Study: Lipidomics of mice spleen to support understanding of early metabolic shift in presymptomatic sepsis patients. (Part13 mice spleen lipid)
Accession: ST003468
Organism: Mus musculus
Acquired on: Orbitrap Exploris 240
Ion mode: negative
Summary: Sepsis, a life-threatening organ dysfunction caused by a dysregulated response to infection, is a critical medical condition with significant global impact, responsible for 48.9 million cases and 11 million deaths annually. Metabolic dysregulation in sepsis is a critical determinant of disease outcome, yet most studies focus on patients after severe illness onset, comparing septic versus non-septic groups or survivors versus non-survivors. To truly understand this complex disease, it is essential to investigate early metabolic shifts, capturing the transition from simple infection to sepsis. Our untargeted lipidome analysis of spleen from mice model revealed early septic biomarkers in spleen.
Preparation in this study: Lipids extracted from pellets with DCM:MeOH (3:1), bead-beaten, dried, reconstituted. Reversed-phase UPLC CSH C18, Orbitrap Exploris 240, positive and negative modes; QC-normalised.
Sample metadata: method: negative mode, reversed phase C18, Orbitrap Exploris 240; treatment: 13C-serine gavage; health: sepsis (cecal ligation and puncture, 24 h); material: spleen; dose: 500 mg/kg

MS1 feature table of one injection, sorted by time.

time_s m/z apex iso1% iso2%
62 562.012 1.9e5 36 37
63 343.228 5.6e5 21 -
63 533.997 4.4e5 35 -
63 718.288 3.0e5 - -
63 786.275 1.5e5 - -
63 592.265 1.4e5 - -
63 228.960 1.3e5 - -
63 475.053 1.2e5 - -
63 833.074 4.7e5 - -
63 834.071 4.2e5 - -
63 517.935 3.8e5 - -
63 656.318 3.1e5 - -
63 654.236 1.5e5 - -
63 477.049 1.3e5 - -
64 425.053 4.3e5 37 59
64 554.050 3.6e5 - -
64 475.071 3.5e5 27 68
64 203.074 1.7e5 - -
64 624.048 1.5e5 - -
64 504.309 1.5e5 - -
64 762.276 1.2e5 - -
65 571.973 8.5e5 51 65
65 582.002 7.4e5 43 26
65 515.958 7.1e5 32 -
65 517.969 6.2e5 32 19
65 519.995 6.2e5 42 -
65 845.165 5.3e5 59 56
65 530.024 5.2e5 33 -
65 203.087 5.0e5 - -
65 547.073 4.7e5 43 26
65 864.089 4.7e5 63 82
65 544.997 4.3e5 38 27
65 814.060 4.1e5 82 58
65 519.078 2.7e5 - -
65 470.019 2.6e5 - -
65 600.007 2.6e5 54 -
65 534.969 2.5e5 - -
65 632.318 2.4e5 50 -
65 546.074 2.1e5 - -
65 571.053 2.1e5 - -
65 694.288 2.1e5 45 -
65 868.083 1.9e5 - -
65 535.970 1.5e5 - -
65 580.005 1.4e5 - -
65 516.024 1.4e5 - -
65 614.019 1.4e5 - -
65 423.074 1.3e5 - -
65 547.938 1.2e5 - -
65 554.983 1.2e5 - -
65 589.979 1.1e5 - -
65 553.048 5.8e5 - -
65 614.346 3.4e5 - -
65 499.908 2.4e5 - -
65 630.237 2.3e5 - -
65 826.117 1.6e5 - -
65 549.010 1.5e5 - -
65 498.910 1.5e5 - -
65 558.981 1.5e5 - -
65 441.222 1.5e5 - -
65 549.936 1.3e5 - -
66 497.910 2.8e5 - -
66 339.200 2.7e5 - -
66 221.155 1.8e5 - -
66 536.967 1.5e5 - -
67 435.197 2.1e5 - -
67 760.243 1.2e5 - -
67 476.278 6.3e5 25 -
67 444.093 1.7e5 - -
67 398.072 1.2e5 - -
68 526.294 3.4e5 34 -
68 533.058 2.9e5 - -
68 551.983 2.0e5 43 63
70 609.038 1.6e5 43 37
70 255.822 1.6e5 - -
70 502.138 1.1e5 - -
70 221.842 3.9e5 - -
70 590.346 3.5e5 35 -
71 554.288 2.0e5 39 -
73 207.837 2.9e5 - -
74 205.840 2.7e5 - -
74 502.294 1.5e5 25 -
74 607.077 1.3e5 46 27
75 549.053 3.1e5 43 26
75 526.294 1.5e5 - -
75 567.980 1.4e5 40 70
75 557.955 1.5e5 41 65
75 530.981 1.2e5 41 -
75 505.980 1.1e5 40 -
76 518.004 8.6e5 40 -
76 497.946 8.4e5 30 83
76 283.032 5.3e5 - -
76 501.940 2.0e5 28 -
76 284.031 1.2e5 - -
76 371.066 1.2e5 24 -
77 489.278 1.4e5 37 -
77 261.892 1.1e5 - -
77 215.868 2.3e5 - -
78 473.282 6.5e5 33 -
78 219.845 6.3e5 - -
78 257.819 1.5e5 - -
